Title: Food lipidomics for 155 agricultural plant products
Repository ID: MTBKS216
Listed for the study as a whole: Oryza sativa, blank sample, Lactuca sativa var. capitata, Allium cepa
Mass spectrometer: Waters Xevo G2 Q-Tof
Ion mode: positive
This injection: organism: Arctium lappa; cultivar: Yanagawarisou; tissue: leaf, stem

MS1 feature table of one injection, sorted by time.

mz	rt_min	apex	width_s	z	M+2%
149.022	12.80	3.7e2	5	-	-
695.477	12.80	2.9e2	2	-	-
118.089	12.80	4.6e2	2	-	-
692.517	12.80	3.2e2	4	-	-
713.459	12.81	4.2e2	1	-	-
190.961	12.81	6.4e2	4	-	-
599.513	12.81	5.1e2	1	-	-
688.508	12.81	3.9e2	3	-	-
673.474	12.82	3.2e2	1	-	-
118.086	12.82	4.7e2	1	-	-
169.133	12.83	4.5e2	4	-	-
575.505	12.83	4.2e2	3	-	-
697.480	12.83	3.4e2	7	-	-
149.027	12.84	3.9e2	2	-	-
190.956	12.84	6.7e2	2	-	-
713.493	12.85	4.1e2	2	-	-
691.500	12.85	7.2e2	2	-	-
715.507	12.85	6.0e2	3	-	-
170.123	12.86	8.6e2	1	-	-
149.933	12.86	1.0e3	15	-	-
190.961	12.87	7.1e2	2	-	-
673.474	12.87	6.3e2	1	-	-
139.045	12.87	4.2e2	1	-	-
710.485	12.87	2.9e2	2	-	-
695.475	12.87	2.8e2	3	1	-
129.104	12.88	2.8e2	2	-	-
691.516	12.89	5.0e2	2	-	-
169.134	12.90	3.6e2	4	-	-
713.482	12.90	2.8e2	1	-	-
715.517	12.91	3.6e2	2	-	-
188.958	12.91	8.0e2	3	-	-
716.519	12.91	3.3e2	2	1	-
190.959	12.92	8.6e2	4	-	-
207.159	12.92	3.5e2	5	-	-
205.074	12.92	3.1e2	2	-	-
712.491	12.93	5.3e2	7	-	-
167.013	12.93	2.8e2	5	-	-
200.057	12.93	5.4e2	2	-	-
205.077	12.93	2.9e2	3	-	-
188.961	12.94	6.3e2	2	-	-
716.527	12.94	3.4e2	3	-	-
690.513	12.95	8.3e2	2	-	-
1276.363	12.95	3.4e2	2	-	-
1276.014	12.98	3.4e2	4	-	-
1275.703	12.98	5.1e2	5	-	-
125.983	12.99	5.1e2	1	-	-
149.931	13.00	6.7e2	4	-	-
139.999	13.00	5.0e2	2	-	-
181.030	13.00	3.1e2	2	-	-
200.064	13.00	5.0e2	2	-	-
713.499	13.00	3.2e2	3	-	-
118.085	13.01	4.7e2	1	-	-
144.986	13.01	7.7e2	3	-	-
167.018	13.01	4.7e2	5	-	-
144.983	13.02	7.8e2	2	-	-
171.153	13.02	2.8e2	2	-	-
170.131	13.02	5.4e2	6	-	-
200.060	13.03	5.7e2	3	-	-
171.139	13.03	3.4e2	1	-	-
714.516	13.03	4.9e2	3	-	-
186.045	13.04	4.9e2	3	-	-
144.979	13.04	4.6e2	2	-	-
1276.042	13.04	4.5e2	6	-	-
715.509	13.04	2.8e2	6	-	-
190.956	13.05	7.1e2	1	-	-
690.513	13.05	4.3e2	4	-	-
118.088	13.05	7.2e2	2	-	-
170.128	13.06	6.2e2	2	-	-
714.498	13.06	4.1e2	3	-	-
147.935	13.07	5.9e2	6	-	-
167.015	13.07	4.5e2	2	-	-
1276.368	13.07	3.7e2	2	-	-
146.980	13.08	5.3e2	4	-	-
170.132	13.09	6.5e2	2	-	-
188.959	13.09	9.5e2	4	-	-
103.953	13.09	3.6e2	1	-	-
125.987	13.09	2.8e2	1	-	-
1276.040	13.10	3.1e2	4	-	-
167.014	13.11	3.7e2	2	-	-
118.088	13.12	5.9e2	5	-	-
190.956	13.12	5.7e2	2	-	-
195.122	13.13	3.2e2	1	-	-
186.045	13.13	3.7e2	4	-	-
197.002	13.14	3.0e2	4	-	-
207.161	13.14	2.8e2	2	-	-
171.147	13.14	3.5e2	4	-	-
690.514	13.14	3.5e2	2	-	-
190.959	13.15	6.0e2	9	-	-
128.107	13.16	3.4e2	2	-	-
149.932	13.17	7.8e2	5	-	-
188.963	13.17	5.4e2	3	-	-
200.058	13.18	3.2e2	3	-	-
105.953	13.18	2.8e2	2	-	-
714.500	13.19	5.4e2	1	-	-
712.486	13.19	3.8e2	1	-	-
118.086	13.20	4.3e2	4	-	-
170.134	13.21	2.8e2	4	-	-
190.956	13.22	5.3e2	7	-	-
171.151	13.22	3.7e2	2	-	-
170.125	13.24	3.4e2	2	-	-
182.989	13.25	4.5e2	3	-	-
196.999	13.25	3.0e2	1	-	-
149.932	13.26	7.3e2	6	-	-
170.130	13.27	5.3e2	2	-	-
712.494	13.29	3.4e2	1	-	-
149.928	13.33	5.7e2	1	-	-
145.992	13.33	3.6e2	2	-	-
170.132	13.34	3.9e2	6	-	-
188.957	13.35	5.8e2	2	-	-
140.006	13.35	3.8e2	2	-	-
197.003	13.35	3.8e2	2	-	-
105.954	13.35	3.7e2	12	-	-
147.932	13.36	8.0e2	14	-	-
241.201	13.36	3.1e2	2	-	-
149.022	13.36	2.9e2	2	-	-
190.958	13.37	8.1e2	5	-	-
196.997	13.37	3.0e2	5	-	-
171.149	13.38	3.6e2	2	-	-
197.006	13.38	3.3e2	2	-	-
103.957	13.39	6.2e2	6	-	-
182.983	13.40	2.9e2	3	-	-
149.931	13.41	5.3e2	3	-	-
690.505	13.42	2.9e2	1	-	-
188.959	13.43	1.0e3	4	-	-
190.958	13.43	6.3e2	3	-	-
169.088	13.43	2.8e2	1	-	-
105.954	13.46	3.0e2	4	-	-
145.984	13.46	3.4e2	1	-	-
170.127	13.47	2.8e2	2	-	-
171.150	13.48	3.5e2	1	-	-
188.957	13.50	6.7e2	2	-	-
103.953	13.50	6.4e2	3	-	-
105.957	13.50	3.1e2	1	-	-
147.931	13.51	6.7e2	3	-	-
190.958	13.53	1.0e3	2	-	-
118.088	13.54	3.8e2	5	-	-
103.953	13.54	3.5e2	2	-	-
188.954	13.56	5.7e2	3	-	-
158.156	13.56	3.7e2	2	-	-
171.149	13.56	3.3e2	3	-	-
197.002	13.56	4.1e2	4	-	-
103.959	13.56	3.3e2	4	-	-
170.132	13.57	4.1e2	1	-	-
145.983	13.57	2.9e2	2	-	-
147.930	13.58	8.5e2	6	-	-
190.963	13.59	4.8e2	2	-	-
241.200	13.62	3.0e2	2	-	-
188.960	13.63	6.9e2	9	-	-
147.934	13.65	9.7e2	5	-	-
149.926	13.65	4.2e2	2	-	-
149.933	13.65	8.2e2	5	-	-
118.086	13.67	3.9e2	7	-	-
171.148	13.68	3.0e2	3	-	-
190.961	13.69	4.9e2	5	-	-
139.118	13.69	3.3e2	1	-	-
103.957	13.69	3.0e2	2	-	-
146.984	13.70	1.0e3	2	-	-
188.959	13.70	6.6e2	3	-	-
147.927	13.70	4.0e2	2	-	-
197.003	13.74	3.5e2	4	-	-
103.956	13.75	5.0e2	9	-	-
118.080	13.76	4.0e2	2	-	-
118.087	13.77	6.7e2	2	-	-
147.930	13.78	5.9e2	3	-	-
190.957	13.79	8.0e2	4	-	-
170.130	13.80	6.1e2	4	-	-
188.959	13.81	7.7e2	6	-	-
182.986	13.83	2.8e2	5	-	-
171.150	13.85	4.8e2	3	-	-
190.958	13.86	8.4e2	5	-	-
129.101	13.86	2.8e2	1	-	-
196.997	13.90	4.9e2	2	-	-
188.957	13.90	8.9e2	2	-	-
103.957	13.90	4.1e2	2	-	-
188.962	13.91	7.5e2	2	-	-
171.148	13.91	5.1e2	2	-	-
155.975	13.94	3.9e2	3	-	-
190.961	13.94	7.4e2	3	-	-
118.086	13.95	4.2e2	2	-	-
103.956	13.95	3.4e2	2	-	-
149.933	13.95	6.8e2	2	-	-
118.085	13.98	4.3e2	2	-	-
147.931	13.98	7.0e2	2	-	-
170.129	13.98	6.6e2	2	-	-
139.037	13.98	3.3e2	1	-	-
188.956	13.98	9.8e2	2	-	-
149.931	13.98	7.9e2	7	-	-
147.935	14.00	6.8e2	2	-	-
196.999	14.01	3.9e2	7	-	-
147.931	14.06	1.0e3	9	-	-
188.958	14.06	7.6e2	3	-	-
128.105	14.06	3.6e2	2	-	-
118.086	14.09	3.8e2	4	-	-
188.958	14.11	1.0e3	4	-	-
171.153	14.11	3.5e2	2	-	-
182.983	14.13	2.9e2	2	-	-
207.160	14.13	3.4e2	5	-	-
190.949	14.14	4.9e2	3	-	-
103.956	14.14	4.4e2	4	-	-
190.959	14.14	7.7e2	11	-	-
103.959	14.14	2.8e2	3	-	-
197.001	14.16	4.2e2	2	-	-
171.148	14.18	3.0e2	3	-	-
129.101	14.21	3.4e2	2	-	-
103.955	14.22	2.9e2	5	-	-
139.050	14.23	4.2e2	2	-	-
118.084	14.24	3.4e2	4	-	-
149.929	14.24	9.7e2	3	-	-
155.974	14.25	3.0e2	1	-	-
118.088	14.28	3.5e2	4	-	-
170.131	14.28	3.2e2	5	-	-
171.152	14.29	3.5e2	3	-	-
190.957	14.29	7.0e2	2	-	-
714.504	14.29	5.3e2	1	-	-
171.149	14.29	3.9e2	2	-	-
188.956	14.30	7.3e2	4	-	-
149.026	14.30	3.0e2	2	-	-
197.000	14.31	6.1e2	2	-	-
118.087	14.32	3.2e2	2	-	-
170.127	14.33	5.4e2	8	-	-
114.091	14.34	3.7e2	2	-	-
197.002	14.37	3.8e2	2	-	-
188.957	14.39	1.0e3	4	-	-
118.090	14.39	5.3e2	2	-	-
118.086	14.40	4.5e2	7	-	-
190.956	14.41	8.4e2	4	-	-
171.149	14.42	4.4e2	4	-	-
149.026	14.42	2.8e2	2	-	-
149.932	14.44	9.1e2	4	-	-
103.956	14.46	3.3e2	1	-	-
